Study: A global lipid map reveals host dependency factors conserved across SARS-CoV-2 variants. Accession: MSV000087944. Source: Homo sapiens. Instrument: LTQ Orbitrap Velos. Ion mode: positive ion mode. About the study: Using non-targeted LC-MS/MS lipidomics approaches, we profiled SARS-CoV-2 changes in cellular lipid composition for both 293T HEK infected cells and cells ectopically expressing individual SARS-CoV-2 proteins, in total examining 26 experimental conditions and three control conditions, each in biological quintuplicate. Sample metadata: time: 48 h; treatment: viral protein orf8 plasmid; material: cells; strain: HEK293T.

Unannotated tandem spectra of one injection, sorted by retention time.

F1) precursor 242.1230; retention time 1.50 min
strong (>30%): 142.1726 225.2791
medium (5-30%): 81.0370 88.0664 111.8509 183.1810 201.0287 207.2076 212.0837
weak (<5%): 210.1651

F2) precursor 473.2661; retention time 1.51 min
strong (>30%): 295.2386 391.2624 455.2935 456.4683
medium (5-30%): 151.1935 227.1081 265.2375 303.8022 321.0345 329.3530 353.3495 356.4043 357.3195 388.1948 405.1534 409.3067 413.5042 414.2509 415.2590 417.3828 429.2924 437.2892 443.4430 453.1984
weak (<5%): 266.8365

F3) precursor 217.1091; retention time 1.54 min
strong (>30%): 155.0916 199.1407
medium (5-30%): 129.0944 133.1378 143.0553 175.1847
weak (<5%): 158.0743

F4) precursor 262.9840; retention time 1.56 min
strong (>30%): 105.0979
medium (5-30%): 111.0846 164.9838 179.1852 181.1778 192.1389 245.2632
weak (<5%): 235.2796

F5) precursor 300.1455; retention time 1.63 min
strong (>30%): 281.2747 282.2447 283.1590
medium (5-30%): 71.0078 100.0213 114.0974 172.0205 179.2255 211.1791 225.2830 225.9511 228.2099 230.2792 240.1595 241.9364 242.7312 250.1551 254.2274 268.3063
weak (<5%): 155.1177 158.1888 213.0353 259.0235

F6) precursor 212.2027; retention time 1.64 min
strong (>30%): 136.1122 138.1092 152.1919 178.2053 184.2232
medium (5-30%): 155.1273 179.1660
weak (<5%): 194.1107

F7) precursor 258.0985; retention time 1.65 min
strong (>30%): 258.0967
weak (<5%): 97.9774 105.0967 107.0415 137.1632 147.8870 253.8676

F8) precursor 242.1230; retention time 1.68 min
strong (>30%): 224.2820 225.2195
medium (5-30%): 167.1205 182.1591 207.1268 214.0816
weak (<5%): 142.1456

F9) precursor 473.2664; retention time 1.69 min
strong (>30%): 228.7462 367.1958 387.9701 391.1932 415.3887 417.2498 431.0878 455.3789
medium (5-30%): 142.1887 179.0179 223.1047 267.1102 269.1974 285.0207 295.2453 331.1716 385.3790 392.0927 395.2354 400.4862 413.2654 427.1090 429.1313 439.2351 456.4178 467.0278
weak (<5%): 384.1645

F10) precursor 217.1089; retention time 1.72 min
strong (>30%): 155.1508 173.0958 199.1135
medium (5-30%): 129.1650 171.2189 176.0849 199.7909
weak (<5%): 119.1115 175.1959

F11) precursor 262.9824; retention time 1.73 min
strong (>30%): 104.9602 245.1859
medium (5-30%): 118.8484 149.0556 154.8912 181.1138 203.1335 218.1537 219.1501 227.2595 243.9602 246.1453
weak (<5%): 137.0436 164.9475 205.0891

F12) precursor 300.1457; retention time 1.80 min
strong (>30%): 240.1834 256.1476 282.1743 283.2397
medium (5-30%): 113.0432 199.0975 224.1450 236.2315 241.2040 242.1018 243.2912 259.1320

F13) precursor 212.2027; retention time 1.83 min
strong (>30%): 72.0728 153.1678 194.1802 195.2177
medium (5-30%): 79.0946 95.1015 141.0954 178.1588
weak (<5%): 138.0202 140.1076 177.1134

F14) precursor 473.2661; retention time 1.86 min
strong (>30%): 237.1647 246.1740 293.1953 354.9685 359.0625 388.0871 390.9061 439.2850 455.2599 456.4785
medium (5-30%): 169.1605 197.0816 207.1659 219.1341 227.1474 267.2566 326.0934 338.8958 341.0735 375.0977 385.2582 413.0162 414.8650 428.9618 443.8516
weak (<5%): 175.1524

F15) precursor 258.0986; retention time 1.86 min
strong (>30%): 258.0968
weak (<5%): 111.8455 116.0820 125.0649 138.0853 160.2048 190.0259 213.1033 248.9315

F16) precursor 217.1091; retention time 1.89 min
strong (>30%): 155.1628 173.1235 199.1151
medium (5-30%): 89.0123 111.1484 143.1355 155.9291 158.0213
weak (<5%): 147.1346 200.1045

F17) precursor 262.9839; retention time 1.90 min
strong (>30%): 104.9960 180.8835 205.0578 245.2210
medium (5-30%): 122.0270 128.9737 132.0510 133.1583 203.1915 214.2645 220.1298 227.2490 244.2438

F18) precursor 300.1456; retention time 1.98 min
strong (>30%): 283.2210
medium (5-30%): 118.0856 171.0682 212.0180 215.1050 216.9468 225.0694 226.2121 240.2513 241.9786 268.3030 282.2635
weak (<5%): 95.1193 241.1098 243.2492 256.1823 281.2724

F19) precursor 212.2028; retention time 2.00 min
strong (>30%): 86.0345 136.1343 140.1189 179.2112 195.0147
medium (5-30%): 141.0408 152.1898 169.2093 180.2214
weak (<5%): 166.2127

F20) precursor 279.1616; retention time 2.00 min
strong (>30%): 90.0170 178.8072 220.9703 244.8467 249.9726

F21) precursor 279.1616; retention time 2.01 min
strong (>30%): 149.0808 205.0231 261.2002
medium (5-30%): 95.0533 129.0621 134.9989 159.1938 161.1553 167.0074 195.1357 220.8963 243.2435 251.2788 261.9923
weak (<5%): 165.1388 233.1966 237.1323

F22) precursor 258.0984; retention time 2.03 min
strong (>30%): 258.0966
weak (<5%): 90.9421 105.9751 119.1532 200.9893 209.2387 253.9799

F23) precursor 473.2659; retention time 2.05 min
strong (>30%): 197.0072 391.1653 397.2852 413.0355 415.1069 455.3088
medium (5-30%): 251.2668 325.3170 346.6711 355.2508 395.9999 405.1571 409.7417 443.2429 454.2983 456.1337
weak (<5%): 209.1840 239.0714

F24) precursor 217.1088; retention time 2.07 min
strong (>30%): 155.0706 217.1070
medium (5-30%): 111.0443 173.0812 199.0973

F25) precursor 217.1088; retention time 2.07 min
strong (>30%): 155.0598 173.1530 199.1875
medium (5-30%): 88.9971 111.0274 128.9625 130.0719 157.0663 158.0716 200.1638
weak (<5%): 83.0481 85.0816 128.1058 143.0504 174.8650

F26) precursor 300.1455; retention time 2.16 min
strong (>30%): 282.2679 283.2553
medium (5-30%): 167.1094 183.1754 188.1811 224.9631 242.1407 255.2759 259.0023 264.0496 268.3300 271.2514 281.3495
weak (<5%): 151.0529 218.2541

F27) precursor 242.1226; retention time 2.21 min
strong (>30%): 224.2584 225.2504
medium (5-30%): 156.1872 168.2022 196.2503
weak (<5%): 60.0440 80.9983

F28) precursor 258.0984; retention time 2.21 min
strong (>30%): 258.0976
weak (<5%): 168.1719 218.1049 235.0461

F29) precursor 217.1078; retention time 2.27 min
strong (>30%): 155.0907 173.1341 199.1780
medium (5-30%): 129.1598 137.1513 143.1275 175.1283
weak (<5%): 55.0712 111.1045 125.1585 130.1190 171.0105 176.0842

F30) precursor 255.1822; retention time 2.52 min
strong (>30%): 155.1160 187.0119
medium (5-30%): 149.0124 157.1693 172.9994 195.2121 199.1115 211.1087 238.1873
weak (<5%): 105.0750 136.0038 223.1197 226.1335

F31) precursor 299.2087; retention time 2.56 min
strong (>30%): 198.2039
medium (5-30%): 155.2041 184.2387 199.1536 281.1974
weak (<5%): 99.0281 130.1514 136.1782 163.0432 168.1709 179.1983 209.2456 236.0622 238.2348 239.2784 240.2347 245.3080 253.1881 263.1698 283.0773

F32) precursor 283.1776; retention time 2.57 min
strong (>30%): 133.0862
medium (5-30%): 101.9453 153.1882 177.1117 192.8655 195.1243 239.1501 280.0831 283.1763
weak (<5%): 100.0044 105.9046 174.9953 187.8174

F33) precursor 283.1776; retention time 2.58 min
strong (>30%): 89.0779 133.0199 177.0986
medium (5-30%): 195.1841 221.2216 239.2666 265.2341
weak (<5%): 132.1607 133.9010 157.1683 171.1371 175.1875 213.2029 219.1075 237.2037 247.1611 248.1566 251.2062

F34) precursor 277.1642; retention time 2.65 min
strong (>30%): 235.1817 249.2707 259.2501
medium (5-30%): 105.0065 119.0669 145.1373 148.9916 156.0146 161.0530 197.1526 203.0819 209.0631 216.8571 219.0230 260.1786
weak (<5%): 201.2311

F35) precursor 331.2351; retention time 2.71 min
strong (>30%): 185.1212
medium (5-30%): 187.1829 199.1578 256.3026
weak (<5%): 116.1233 249.1427 253.0620 254.8940 263.0648 264.0992 270.3122 299.3203 313.2679

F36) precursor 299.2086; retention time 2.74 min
strong (>30%): 198.1453
medium (5-30%): 113.1097 155.0783 199.1918 224.1210 225.2362 238.2326 256.2063 267.2017 281.3394 282.3051
weak (<5%): 94.9003 136.9775 141.1774 145.1894 175.1934 184.1300 185.2130 210.1751 212.1394 216.9789 227.2152 228.9140 235.2599 239.2910 254.9158 264.2561 271.1239

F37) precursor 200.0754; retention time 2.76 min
strong (>30%): 140.0656 181.2272 182.1521 183.0869
medium (5-30%): 112.1139 139.0847

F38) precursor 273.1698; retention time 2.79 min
strong (>30%): 147.1932 149.0869 213.0478 241.0697 244.9721 255.2607 256.2980
medium (5-30%): 59.9574 82.9623 143.1122 163.1068 173.2179 185.0770 212.1065 215.2087 231.1121

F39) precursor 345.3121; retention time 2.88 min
strong (>30%): 284.2592
medium (5-30%): 104.9925 262.9820 345.3121
weak (<5%): 128.9542 137.9087 144.9080 156.1661 168.9943 180.9793 236.0398 260.9433 274.8251 323.0317 329.9931 334.6682

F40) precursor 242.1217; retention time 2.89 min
strong (>30%): 224.2184
medium (5-30%): 142.0910 207.2621
weak (<5%): 71.0616 152.9273

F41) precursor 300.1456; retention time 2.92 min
strong (>30%): 283.2763
medium (5-30%): 137.1097 138.8292 155.1794 198.2384 213.1856 240.0706 242.9865 258.8977 263.3275 273.1253
weak (<5%): 151.1518 200.1463 226.1292 240.9715 255.0123 258.2382

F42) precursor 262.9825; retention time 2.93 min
strong (>30%): 105.0924 181.0898 245.3003
medium (5-30%): 150.8440 183.1450 217.2137 227.2177 248.3042

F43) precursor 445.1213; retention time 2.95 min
strong (>30%): 429.1315
medium (5-30%): 165.0234 275.0376 327.3059 341.0341 342.2867 362.9364 387.2370 402.0233 412.4703 413.3641 415.4279 417.8860 426.2881 427.2209 428.1858 430.0600 433.8133
weak (<5%): 120.0805 240.8235 269.1121 351.2016 357.3208 361.0165 364.0335 373.8627 401.0803 436.8846

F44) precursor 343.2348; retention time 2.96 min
strong (>30%): 201.1541 282.2837
medium (5-30%): 199.1407
weak (<5%): 116.0852 159.1640 243.2438 268.2130

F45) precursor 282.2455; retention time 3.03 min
strong (>30%): 212.1351 264.2902 265.2802
medium (5-30%): 105.0150 124.0679 128.9324 141.0197 156.0862 208.2326 219.2085 222.2494 237.2296 237.9692 250.2203 252.2899
weak (<5%): 72.0487 146.9331 168.1657 177.1603 190.1103 240.1740

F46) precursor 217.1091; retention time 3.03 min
strong (>30%): 155.1699 173.1692 199.1018
medium (5-30%): 105.0856 111.0959 176.0883
weak (<5%): 89.0571 125.1493 143.0607 157.0168 189.2095

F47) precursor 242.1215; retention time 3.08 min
strong (>30%): 224.2084
medium (5-30%): 136.1092 137.1472 167.0943 184.1395 196.1735 207.0994
weak (<5%): 142.0873

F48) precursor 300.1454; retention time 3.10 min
strong (>30%): 254.2506 282.3081 283.1838
medium (5-30%): 113.9675 186.1859 198.2144 199.2306 207.1693 225.2165 229.2083 240.1437 242.1085 255.2157 270.1959 281.2480
weak (<5%): 67.0247 99.1119 247.2401 259.1770 273.2619

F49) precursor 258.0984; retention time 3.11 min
strong (>30%): 258.0974
weak (<5%): 114.0189 137.1495 212.0107

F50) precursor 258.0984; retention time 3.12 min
strong (>30%): 239.2635 240.0979 241.1338
medium (5-30%): 157.0952 166.1732 169.1396 222.1806 226.2656

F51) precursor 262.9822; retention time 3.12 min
strong (>30%): 105.0354 233.2745 245.2980
medium (5-30%): 113.0726 120.0991 129.0121 135.0997 139.0249 180.9947 204.0725 205.1740 207.1179 216.2281 226.2664 240.0681
weak (<5%): 132.0519 227.0608
